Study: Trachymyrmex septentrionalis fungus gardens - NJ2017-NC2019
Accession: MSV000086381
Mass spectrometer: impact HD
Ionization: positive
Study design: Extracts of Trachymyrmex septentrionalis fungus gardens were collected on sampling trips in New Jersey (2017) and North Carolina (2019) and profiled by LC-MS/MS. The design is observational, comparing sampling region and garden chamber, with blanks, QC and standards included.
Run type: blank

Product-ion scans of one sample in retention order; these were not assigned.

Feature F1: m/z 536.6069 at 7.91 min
237.0936:0.01
256.2497:0.02
262.2362:0.01
264.2544:0.01
282.2631:0.01
282.2994:0.03
283.2512:0.01
284.2823:0.05
284.3163:0.02
285.2861:0.01
296.3179:0.02
311.2823:0.02
534.5914:0.01
536.6072:1.00

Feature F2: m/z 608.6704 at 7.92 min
283.2508:0.01
296.3183:0.19
297.3226:0.05
300.3113:0.02
324.3476:0.01
352.3841:0.16
353.3859:0.06
356.3813:0.03
590.6599:0.06
591.6614:0.04
605.4158:0.02
605.5073:0.01
606.6523:0.04
608.6703:1.00

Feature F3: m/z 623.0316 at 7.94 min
289.9300:0.05
331.9436:0.10
351.9519:0.07
393.9643:0.17
413.9701:0.14
415.9663:0.12
455.9822:0.14
457.9825:0.08
475.9895:0.17
477.9839:0.36
540.0034:0.89
541.0073:0.08
558.0158:0.31
623.0310:1.00

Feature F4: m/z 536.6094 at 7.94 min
256.2502:0.02
262.2400:0.01
282.2662:0.01
282.3011:0.02
283.2485:0.01
284.2813:0.06
284.3167:0.03
285.2907:0.01
285.3177:0.01
296.3208:0.02
311.2842:0.02
534.5579:0.01
534.6071:0.01
536.6088:1.00

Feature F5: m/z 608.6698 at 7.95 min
237.0963:0.02
296.3176:0.24
297.3265:0.03
300.3137:0.02
352.3821:0.23
353.3903:0.06
356.3792:0.02
438.1940:0.02
590.6592:0.08
591.6603:0.02
605.3759:0.02
605.4274:0.02
606.6578:0.02
608.6711:1.00

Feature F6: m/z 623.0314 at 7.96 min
289.9312:0.06
331.9435:0.10
351.9493:0.07
393.9626:0.19
413.9708:0.08
415.9651:0.10
455.9825:0.16
475.9899:0.18
477.9840:0.32
478.9814:0.05
540.0044:0.86
541.0059:0.10
558.0148:0.30
623.0322:1.00

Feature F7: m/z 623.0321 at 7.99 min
290.9127:0.06
331.9421:0.10
351.9485:0.08
353.9443:0.05
393.9635:0.17
413.9667:0.11
415.9662:0.12
455.9836:0.15
475.9889:0.19
477.9846:0.33
540.0031:0.97
541.0041:0.10
558.0120:0.31
623.0319:1.00

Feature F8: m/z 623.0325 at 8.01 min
331.9426:0.11
351.9496:0.08
353.9453:0.05
393.9632:0.22
413.9697:0.13
415.9642:0.16
455.9807:0.18
457.9770:0.06
475.9901:0.20
477.9854:0.33
540.0035:0.87
541.0046:0.09
558.0171:0.23
623.0317:1.00

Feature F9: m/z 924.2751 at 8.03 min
223.0437:0.17
284.9950:0.18
299.0496:0.36
341.0071:0.10
355.0600:1.00
356.0601:0.25
357.0635:0.13
359.0173:0.28
360.0168:0.10
371.0925:0.40
372.0919:0.14
373.0839:0.11
429.0812:0.31
430.0832:0.14

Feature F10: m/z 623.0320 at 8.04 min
289.9322:0.07
331.9426:0.12
351.9511:0.10
393.9640:0.22
413.9697:0.14
415.9661:0.14
455.9830:0.16
457.9778:0.08
475.9877:0.20
477.9846:0.33
540.0044:0.96
541.0074:0.09
558.0154:0.27
623.0311:1.00

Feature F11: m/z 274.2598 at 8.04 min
70.0267:0.05
88.0407:0.09
102.0585:0.07
212.2209:0.07
254.2327:0.15
256.2449:0.12
272.2474:0.04
274.2589:1.00

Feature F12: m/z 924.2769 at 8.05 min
223.0462:0.20
284.9962:0.15
299.0484:0.28
355.0597:1.00
356.0600:0.36
357.0599:0.23
359.0195:0.35
361.0165:0.10
371.0921:0.42
372.0940:0.12
373.0834:0.09
429.0805:0.36
430.0813:0.14
431.0822:0.10

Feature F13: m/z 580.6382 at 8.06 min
267.1028:0.03
268.2812:0.05
296.3206:0.16
297.3220:0.06
300.3125:0.03
324.3511:0.20
325.3524:0.05
352.3893:0.10
353.1844:0.03
562.6285:0.10
563.6225:0.04
577.3327:0.03
578.6584:0.23
580.6376:1.00

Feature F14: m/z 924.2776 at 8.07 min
223.0435:0.11
281.0369:0.12
284.9949:0.15
297.0696:0.12
299.0497:0.28
355.0599:1.00
356.0591:0.32
357.0588:0.14
359.0181:0.38
371.0938:0.46
372.0917:0.15
429.0813:0.32
430.0848:0.12
445.1146:0.14

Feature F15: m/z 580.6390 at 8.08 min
158.9394:0.03
167.0804:0.04
197.0552:0.03
296.3184:0.29
297.3203:0.09
311.2798:0.04
324.3528:0.18
325.3591:0.05
352.3896:0.09
562.6246:0.07
563.6269:0.05
577.3796:0.04
578.6591:0.20
580.6373:1.00

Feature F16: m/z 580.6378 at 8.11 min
123.0095:0.03
137.0305:0.03
268.2838:0.09
296.3158:0.14
297.3246:0.04
300.3153:0.04
311.2837:0.04
324.3506:0.24
325.3553:0.06
352.3810:0.09
451.2236:0.03
562.6204:0.11
578.6578:0.20
580.6382:1.00

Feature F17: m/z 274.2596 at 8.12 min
88.0397:0.14
106.0552:0.10
212.2192:0.05
230.2318:0.08
233.1161:0.07
254.2321:0.12
256.2469:0.18
274.2599:1.00

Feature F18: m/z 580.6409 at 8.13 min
235.1124:0.04
268.2895:0.05
283.2491:0.05
296.3187:0.19
297.3217:0.05
300.3162:0.07
324.3505:0.20
325.3510:0.05
352.3862:0.05
562.6333:0.09
577.3036:0.04
578.5869:0.04
578.6635:0.20
580.6393:1.00

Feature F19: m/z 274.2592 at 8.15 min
86.0276:0.04
88.0408:0.06
106.0547:0.10
212.2167:0.06
230.1250:0.05
254.2293:0.13
256.2489:0.18
274.2596:1.00

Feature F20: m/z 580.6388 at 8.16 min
268.2840:0.07
296.3177:0.16
297.3195:0.07
298.2613:0.02
300.3166:0.02
324.3506:0.10
325.3510:0.05
352.3844:0.05
353.3852:0.03
562.6300:0.08
563.6257:0.04
578.3056:0.02
578.6564:0.19
580.6388:1.00

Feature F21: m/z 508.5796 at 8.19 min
123.0108:0.03
254.2306:0.04
254.2666:0.03
256.2480:0.07
256.2827:0.04
283.2504:0.10
296.3150:0.04
438.1863:0.02
448.2595:0.03
450.4656:0.03
508.5792:1.00

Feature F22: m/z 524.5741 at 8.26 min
254.2679:0.01
268.2844:0.37
269.2875:0.09
270.3022:0.02
272.2817:0.04
282.3018:0.02
296.3188:0.39
297.3222:0.07
298.3262:0.02
300.3135:0.03
506.5622:0.09
507.5662:0.04
522.5939:0.80
524.5735:1.00

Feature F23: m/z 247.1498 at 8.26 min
83.0256:0.03
107.0280:0.10
124.0576:1.00
125.0589:0.09
148.0602:0.19
149.0670:0.02
165.0897:0.12
189.0913:0.04

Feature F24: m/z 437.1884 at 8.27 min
193.0606:0.08
209.0603:0.05
267.1061:0.06
303.1093:0.05
435.2090:0.10
435.2641:0.07
437.1887:1.00

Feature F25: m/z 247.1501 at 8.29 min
83.0220:0.02
107.0289:0.07
124.0568:1.00
125.0621:0.07
148.0601:0.28
149.0656:0.03
165.0909:0.11
228.2129:0.03

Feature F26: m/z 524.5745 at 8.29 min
85.0657:0.01
254.2703:0.01
267.1045:0.01
268.2853:0.37
269.2896:0.08
272.2808:0.04
282.3025:0.02
296.3182:0.38
297.3203:0.08
300.3130:0.04
506.5619:0.08
507.5713:0.02
522.5946:0.64
524.5745:1.00

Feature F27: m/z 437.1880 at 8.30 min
114.0979:0.06
123.0107:0.06
237.0912:0.06
249.0924:0.05
371.1527:0.05
435.2283:0.14
437.1880:1.00

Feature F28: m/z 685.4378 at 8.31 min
685.4373:1.00
685.5721:0.01

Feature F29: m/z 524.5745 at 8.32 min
71.0478:0.02
268.2840:0.32
269.2879:0.08
270.2990:0.01
272.2805:0.05
282.3045:0.01
296.3184:0.26
297.3241:0.08
300.3146:0.03
506.5599:0.08
507.5632:0.02
508.5755:0.01
522.5932:0.67
524.5738:1.00

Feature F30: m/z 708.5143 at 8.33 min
411.3520:0.04
439.1960:0.13
495.2631:0.97
496.2656:0.40
497.2721:0.10
551.3270:1.00
552.3297:0.49
553.3352:0.06
607.3898:0.95
608.3978:0.49
609.3887:0.05
663.4529:0.66
664.4561:0.42
665.4705:0.09
